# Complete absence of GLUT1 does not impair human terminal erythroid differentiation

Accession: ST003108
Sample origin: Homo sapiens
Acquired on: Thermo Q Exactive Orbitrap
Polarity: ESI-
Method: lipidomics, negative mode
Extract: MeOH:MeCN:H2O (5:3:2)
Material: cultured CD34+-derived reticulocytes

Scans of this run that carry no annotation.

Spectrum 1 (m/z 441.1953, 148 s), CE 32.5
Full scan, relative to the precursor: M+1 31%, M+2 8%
441.1953 100
423.1868 4
92.0987 3
92.1039 2
325.2866 2
66.9124 2
291.0154 2
61.9507 1

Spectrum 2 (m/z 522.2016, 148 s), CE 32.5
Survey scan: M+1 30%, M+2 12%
61.9869 100
92.1025 5

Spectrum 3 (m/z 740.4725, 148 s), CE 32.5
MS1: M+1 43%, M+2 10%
171.1016 100
255.2330 40
145.1075 9
185.1184 9
505.8313 9
644.2878 9
59.0124 8
92.0995 8
135.0356 7
100.9108 7

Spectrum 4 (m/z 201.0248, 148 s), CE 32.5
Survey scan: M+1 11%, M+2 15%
59.0123 100
201.0245 14
157.0349 6
99.9243 4
159.0138 4

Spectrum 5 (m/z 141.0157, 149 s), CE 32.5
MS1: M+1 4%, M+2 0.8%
59.0123 100

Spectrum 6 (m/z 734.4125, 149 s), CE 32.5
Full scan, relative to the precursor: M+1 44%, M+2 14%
61.9869 100
291.7514 7
468.2258 6
261.0106 6
64.9656 5
72.9618 5
66.0285 4

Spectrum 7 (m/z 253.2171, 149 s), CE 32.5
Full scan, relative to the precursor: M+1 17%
253.2170 100
63.8956 1

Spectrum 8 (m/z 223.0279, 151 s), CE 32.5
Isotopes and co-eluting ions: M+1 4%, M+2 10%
223.0278 100
59.0124 10
61.9869 7
74.9894 6

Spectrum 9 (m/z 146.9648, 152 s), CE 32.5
61.9869 100

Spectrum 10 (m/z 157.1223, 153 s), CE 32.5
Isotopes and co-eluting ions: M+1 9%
157.1223 100
113.9249 44
59.0123 23
98.9376 11
113.0956 8
139.0753 5
97.0646 5
114.9326 4
92.1000 4
71.0488 3
65.9781 2
60.0360 2

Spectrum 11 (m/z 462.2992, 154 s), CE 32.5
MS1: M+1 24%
78.9575 100
462.3015 97
196.0370 81
140.0111 63
285.2242 31
173.9736 30
443.4652 27
430.0314 27
86.0147 26
64.8907 25
71.9110 22

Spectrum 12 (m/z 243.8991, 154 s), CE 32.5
61.9869 100
197.9056 33
243.8994 16
115.9192 4

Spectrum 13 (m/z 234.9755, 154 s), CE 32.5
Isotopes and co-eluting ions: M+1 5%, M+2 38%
59.0124 100
207.9517 5

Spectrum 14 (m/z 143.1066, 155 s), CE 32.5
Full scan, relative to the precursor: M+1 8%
143.1065 100
85.0028 21
115.9193 8
59.0123 5
99.9246 5
92.0990 4
99.0799 4
83.0489 4
125.0595 3
92.1038 2
123.0573 2
61.0166 2
57.0332 2

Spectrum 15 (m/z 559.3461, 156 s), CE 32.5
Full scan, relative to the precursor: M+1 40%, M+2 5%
59.0123 100
199.0788 38
559.3479 24
277.1802 18
269.1577 13
284.2690 11
299.1678 9
462.9939 6
91.8781 6
453.4518 6
126.9688 5
50.9202 5
59.9606 4

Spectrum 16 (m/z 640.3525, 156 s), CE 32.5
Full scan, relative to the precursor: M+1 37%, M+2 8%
61.9869 100
92.1007 9
116.9272 5

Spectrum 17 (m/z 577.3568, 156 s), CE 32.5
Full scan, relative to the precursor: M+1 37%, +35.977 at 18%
59.0124 100
199.0787 52
277.1804 46
559.3455 39
92.0993 36
269.1581 14
247.1000 13
177.0212 10
299.1677 10
497.0443 9
426.0562 9
299.1152 9
460.9959 8
516.7875 8

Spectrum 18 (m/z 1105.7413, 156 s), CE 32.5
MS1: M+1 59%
283.2636 100
508.3401 60
92.1016 25
377.4163 11
964.0568 10
90.0597 9
168.0418 9
187.1765 9
194.8905 8

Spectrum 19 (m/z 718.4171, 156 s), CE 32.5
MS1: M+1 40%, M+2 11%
61.9869 100

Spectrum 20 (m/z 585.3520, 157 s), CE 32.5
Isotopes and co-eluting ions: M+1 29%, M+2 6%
61.9869 100
284.2683 20
92.0985 15
285.2696 12
283.2651 12
511.3483 9
92.1039 8
551.7138 6
74.0763 6
454.9772 5
472.0757 5

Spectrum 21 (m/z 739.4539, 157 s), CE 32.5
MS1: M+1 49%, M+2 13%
83.0236 100
92.1024 5

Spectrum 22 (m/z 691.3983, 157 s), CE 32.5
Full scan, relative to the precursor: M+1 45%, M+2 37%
655.4231 100
59.0123 77
277.1823 61
92.0983 56
92.1038 52
347.2223 41
478.4571 34
233.0271 28
567.5804 28
180.9262 26
91.9602 25

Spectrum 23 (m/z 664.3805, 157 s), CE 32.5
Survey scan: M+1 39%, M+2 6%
59.0124 100
141.0156 77
85.0424 14
199.1758 14

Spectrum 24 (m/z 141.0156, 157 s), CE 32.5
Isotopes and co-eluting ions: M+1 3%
59.0124 100

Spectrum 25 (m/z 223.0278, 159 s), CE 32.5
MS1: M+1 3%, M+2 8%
223.0276 100
59.0122 4
149.0081 4
61.9870 4
134.8838 4
57.0204 3

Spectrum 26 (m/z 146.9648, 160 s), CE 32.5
61.9869 100

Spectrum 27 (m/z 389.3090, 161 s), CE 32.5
59.0123 100

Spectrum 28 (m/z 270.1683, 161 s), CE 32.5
242.7551 100
130.3157 90
59.5027 89
94.3132 88
72.8901 83
53.4076 80
59.8890 76
78.6332 74

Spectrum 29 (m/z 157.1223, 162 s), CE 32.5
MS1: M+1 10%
157.1222 100
113.9249 57
59.0124 19
98.9377 17
114.9329 5
92.0991 5
113.0955 3
111.0799 3
105.0772 3
97.0646 3
68.8954 2
127.9130 2

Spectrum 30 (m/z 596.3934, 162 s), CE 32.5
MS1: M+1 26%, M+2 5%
297.2800 100
220.6649 15
86.6844 14
151.5789 14
174.8348 14
80.7393 13
60.1702 13
145.3591 12
62.5732 11
60.8417 10

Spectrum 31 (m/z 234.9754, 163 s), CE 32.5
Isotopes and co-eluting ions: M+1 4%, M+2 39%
59.0123 100
207.9514 8

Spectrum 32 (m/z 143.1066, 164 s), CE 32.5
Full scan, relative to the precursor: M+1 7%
143.1065 100
85.0028 18
115.9195 11
99.0800 6
99.9244 5
59.0123 3
125.0596 3
83.0487 2
87.9347 2
71.0488 2
60.9378 2
88.8840 2
71.8912 2

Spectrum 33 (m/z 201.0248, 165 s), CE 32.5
59.0123 100
201.0248 15
157.0348 7
99.9244 5
92.0992 5

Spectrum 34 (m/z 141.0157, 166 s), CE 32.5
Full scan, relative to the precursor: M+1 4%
59.0124 100

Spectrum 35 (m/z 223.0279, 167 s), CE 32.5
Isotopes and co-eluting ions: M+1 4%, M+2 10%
223.0279 100
59.0122 6
74.9892 5
62.9951 3

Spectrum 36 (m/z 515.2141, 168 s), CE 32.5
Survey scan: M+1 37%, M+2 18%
515.2144 100
445.1343 19
154.1402 7
274.0491 7
284.7713 7
436.0459 6
193.0251 6

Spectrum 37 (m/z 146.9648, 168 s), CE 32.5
61.9869 100

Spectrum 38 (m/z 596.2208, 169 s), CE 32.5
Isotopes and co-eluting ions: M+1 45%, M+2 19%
61.9869 100
92.0993 11
440.3606 9
50.9122 7

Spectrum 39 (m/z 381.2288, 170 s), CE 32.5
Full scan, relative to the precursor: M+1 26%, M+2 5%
381.2286 100
311.1506 74
92.0994 8

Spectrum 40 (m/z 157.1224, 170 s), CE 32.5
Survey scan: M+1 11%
157.1223 100
113.9249 38
98.9377 14
59.0124 11
113.0956 5
92.0989 3
97.0646 2
92.1041 2
139.0751 2
73.0278 2
114.9327 2
57.0331 2
83.0127 2
96.8649 2

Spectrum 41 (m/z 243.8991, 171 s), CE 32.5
61.9869 100
197.9058 25
243.8990 13
115.9194 4

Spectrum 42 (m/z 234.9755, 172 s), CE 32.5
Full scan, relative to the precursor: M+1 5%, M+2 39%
59.0123 100
207.9512 8

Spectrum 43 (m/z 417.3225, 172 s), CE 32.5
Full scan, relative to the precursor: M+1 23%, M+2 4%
59.0124 100
104.3677 4
129.2444 4

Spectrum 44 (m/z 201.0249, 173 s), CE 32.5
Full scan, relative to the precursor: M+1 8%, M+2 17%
59.0124 100
201.0248 14
99.9242 11
157.0345 7
92.0982 4

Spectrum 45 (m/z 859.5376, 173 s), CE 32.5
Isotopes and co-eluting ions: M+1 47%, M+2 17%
277.1811 100
327.8260 51
859.5426 46
94.1009 43
618.0938 42
658.0131 39
459.2860 39
83.0125 38
279.8270 38
416.2218 37
316.1570 36
94.9731 35
75.0597 32

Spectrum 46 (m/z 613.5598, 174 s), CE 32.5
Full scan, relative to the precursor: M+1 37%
283.2642 100
92.1025 9
524.5294 4
92.0977 4

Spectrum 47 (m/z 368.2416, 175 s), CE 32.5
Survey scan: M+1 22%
61.9869 100
92.0990 16
288.3481 11
341.3755 9
107.0392 8
123.8454 8

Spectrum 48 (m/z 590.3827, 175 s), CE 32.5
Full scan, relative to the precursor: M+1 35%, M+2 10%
267.2333 100
143.1069 36
283.2643 28
284.2682 24
378.6575 14
165.1212 13
74.9404 11

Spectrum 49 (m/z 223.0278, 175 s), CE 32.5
223.0280 100
74.9895 4
131.0449 4
195.1387 4
74.9260 4
201.1691 4

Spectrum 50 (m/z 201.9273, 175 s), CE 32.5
59.0123 100
116.9273 23
60.0157 19
61.9869 13
100.9240 13

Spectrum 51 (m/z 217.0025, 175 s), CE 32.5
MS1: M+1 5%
59.0124 100
174.9915 33
61.9869 28
217.0021 17
170.8863 14

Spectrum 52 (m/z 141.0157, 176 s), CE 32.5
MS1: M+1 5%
59.0124 100

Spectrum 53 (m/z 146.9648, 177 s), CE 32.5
61.9869 100

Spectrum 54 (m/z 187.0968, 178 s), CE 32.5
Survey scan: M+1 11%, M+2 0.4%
125.0958 100
187.0967 52
97.0644 9

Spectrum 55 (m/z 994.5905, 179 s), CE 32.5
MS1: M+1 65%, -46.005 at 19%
92.1018 100
632.5654 47
452.4213 46
153.0573 46
246.2554 44

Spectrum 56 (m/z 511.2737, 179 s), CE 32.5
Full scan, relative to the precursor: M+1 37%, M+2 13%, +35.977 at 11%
493.2628 100
311.1508 20
441.1966 13
283.0884 7
283.1181 7
94.9246 7
487.6842 6

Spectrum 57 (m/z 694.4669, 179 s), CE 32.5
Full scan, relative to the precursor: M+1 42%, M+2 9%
129.0910 100
283.2641 32
59.0124 26
397.1687 14
503.4388 13
440.2303 12
391.6664 11

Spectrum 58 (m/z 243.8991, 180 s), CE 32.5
61.9869 100
197.9057 30
243.8984 17
115.9194 5

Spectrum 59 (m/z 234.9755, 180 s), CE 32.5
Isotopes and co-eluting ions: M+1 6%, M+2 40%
59.0124 100
207.9517 9
148.9379 4

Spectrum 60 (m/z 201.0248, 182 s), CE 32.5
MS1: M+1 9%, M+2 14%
59.0123 100
201.0246 17
157.0346 8
99.9244 6
139.1121 5

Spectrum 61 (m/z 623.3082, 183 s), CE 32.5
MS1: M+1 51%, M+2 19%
623.3092 100
92.0978 28
553.2311 24
92.1042 22
135.1301 11

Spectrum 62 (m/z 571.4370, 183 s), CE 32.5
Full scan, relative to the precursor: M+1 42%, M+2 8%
125.0958 100
187.0972 90
283.0973 13
484.9812 13
209.0283 11
263.0019 11
331.0464 10
233.1535 10
71.0494 9

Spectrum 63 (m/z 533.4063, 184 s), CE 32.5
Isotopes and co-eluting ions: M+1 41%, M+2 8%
59.0123 100
473.3844 59
358.1806 13
457.3598 12
236.7568 11
387.2780 10
132.9726 10

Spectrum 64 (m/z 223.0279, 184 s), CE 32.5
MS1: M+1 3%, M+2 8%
223.0280 100
61.9869 8
59.0124 5
196.8607 4
125.0808 4
212.1292 4
93.0002 4
74.9895 3

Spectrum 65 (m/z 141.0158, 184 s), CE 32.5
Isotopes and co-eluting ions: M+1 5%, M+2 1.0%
59.0124 100

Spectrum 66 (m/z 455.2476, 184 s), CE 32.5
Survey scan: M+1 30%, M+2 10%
385.1699 100
439.2188 36
199.1158 17
233.1587 8
248.2272 7
335.3843 7
72.9740 6

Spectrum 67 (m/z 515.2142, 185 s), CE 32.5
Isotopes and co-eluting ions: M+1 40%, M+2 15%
515.2136 100
445.1353 21
92.1025 12
499.1837 6
259.0823 5
259.9710 4
65.0740 4
423.6911 4
58.0137 3

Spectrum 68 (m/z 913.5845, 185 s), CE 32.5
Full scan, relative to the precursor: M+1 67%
257.1543 100
913.5836 57
746.8395 31
833.9489 30
92.1027 27
551.0477 26
605.3787 26
606.6127 25
133.1429 23
79.8901 22

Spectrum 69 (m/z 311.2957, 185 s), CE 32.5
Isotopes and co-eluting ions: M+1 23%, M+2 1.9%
311.2955 100
92.1008 5

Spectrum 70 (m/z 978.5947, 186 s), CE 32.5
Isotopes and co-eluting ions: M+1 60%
92.0979 100
92.1042 62
334.2816 35
80.9182 32
136.1571 28

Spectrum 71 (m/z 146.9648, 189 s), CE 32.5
61.9869 100

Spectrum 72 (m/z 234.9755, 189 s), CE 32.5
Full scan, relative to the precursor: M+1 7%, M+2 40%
59.0123 100
207.9518 6
148.9381 6

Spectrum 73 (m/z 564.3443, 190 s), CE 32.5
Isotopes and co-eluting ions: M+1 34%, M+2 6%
564.3442 100
92.1028 28
180.0081 11
322.0785 10
143.8307 10
350.2221 10
117.0880 10
266.1454 10
544.2912 10
96.0987 9

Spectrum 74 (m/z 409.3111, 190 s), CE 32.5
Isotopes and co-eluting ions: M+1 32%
409.3112 100
315.1058 4
395.7933 4
72.9606 4
283.1822 4
83.9755 4

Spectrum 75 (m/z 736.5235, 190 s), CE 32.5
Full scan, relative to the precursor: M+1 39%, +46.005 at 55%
61.9869 100
92.1011 39
78.9574 27
168.0419 20
686.5393 18
227.2016 17
666.7064 16
729.7256 15
360.7039 12
101.1080 12
341.8203 12
59.0731 11

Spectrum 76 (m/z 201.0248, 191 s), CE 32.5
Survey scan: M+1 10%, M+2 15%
59.0124 100
201.0248 18
157.0345 7

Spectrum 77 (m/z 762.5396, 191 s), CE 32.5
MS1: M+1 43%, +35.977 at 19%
61.9869 100
253.2169 20
92.0984 15
227.2010 13
688.5386 12
168.0420 10
473.5273 9
78.9575 9
96.8902 8
140.1024 8
396.8260 7
432.9700 7
443.0923 7
396.2556 6

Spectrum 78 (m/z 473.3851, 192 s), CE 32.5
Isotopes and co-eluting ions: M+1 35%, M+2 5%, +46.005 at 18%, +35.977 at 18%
473.3848 100
219.0874 60
387.2755 33
457.3533 28
235.9544 15
441.8736 15
283.1818 13
321.9171 12

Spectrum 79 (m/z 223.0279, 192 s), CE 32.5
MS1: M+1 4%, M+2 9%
223.0278 100
74.9892 4
149.0079 4
92.1027 3
59.0123 2
92.0976 2
176.0197 1
96.9886 1
93.8740 1
54.9097 1
52.0211 1
58.9022 1

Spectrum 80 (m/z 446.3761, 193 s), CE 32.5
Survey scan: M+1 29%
446.3761 100
163.0738 25
177.0909 20
162.0670 18
178.0959 9
334.7336 9
348.3500 8

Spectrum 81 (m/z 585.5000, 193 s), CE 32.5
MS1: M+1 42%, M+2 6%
585.5035 100
325.3221 76
92.0988 62
101.0705 60
367.3330 58
117.9527 22
230.2344 22
322.8204 20
293.2796 19
71.0699 17

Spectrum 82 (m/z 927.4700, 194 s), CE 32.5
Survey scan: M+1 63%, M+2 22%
152.9941 100
283.2638 90
92.1006 78
70.9555 59

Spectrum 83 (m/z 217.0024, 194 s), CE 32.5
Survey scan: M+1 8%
59.0124 100
174.9915 39
217.0023 22

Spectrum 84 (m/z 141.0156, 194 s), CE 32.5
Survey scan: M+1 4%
59.0124 100

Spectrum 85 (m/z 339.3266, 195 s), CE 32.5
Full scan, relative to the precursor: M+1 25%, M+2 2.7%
339.3267 100
68.0412 1

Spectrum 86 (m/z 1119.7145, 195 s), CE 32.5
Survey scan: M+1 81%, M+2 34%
92.0996 100
901.5465 94
205.1591 91
1119.7181 57
83.0124 47
683.3784 37
221.1175 32
995.5463 30
333.1696 29
760.5982 27
907.7910 26
761.2220 25
534.6071 23

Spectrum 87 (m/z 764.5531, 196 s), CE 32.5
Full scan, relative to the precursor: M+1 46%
61.9869 100
227.2013 47
255.2328 42
78.9576 18
168.0422 14
59.0124 9
690.5452 6
687.5457 5

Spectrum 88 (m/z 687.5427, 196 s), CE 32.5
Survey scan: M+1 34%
78.9575 100
168.0421 90
687.5456 45

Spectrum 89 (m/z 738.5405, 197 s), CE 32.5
279.2326 100
92.1015 52
78.9576 45
688.5491 36
168.0424 34
305.2466 12
140.0100 10
477.0655 10
266.8425 10
262.1552 10
304.2425 9
89.8756 9
57.0490 7

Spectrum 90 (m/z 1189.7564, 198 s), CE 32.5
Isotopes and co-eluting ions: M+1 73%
221.1540 100
92.1018 37
967.5952 37
1189.7455 23
257.1554 21
220.2803 17

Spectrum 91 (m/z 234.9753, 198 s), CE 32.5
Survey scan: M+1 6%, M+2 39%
59.0124 100
207.9518 7
92.0987 4
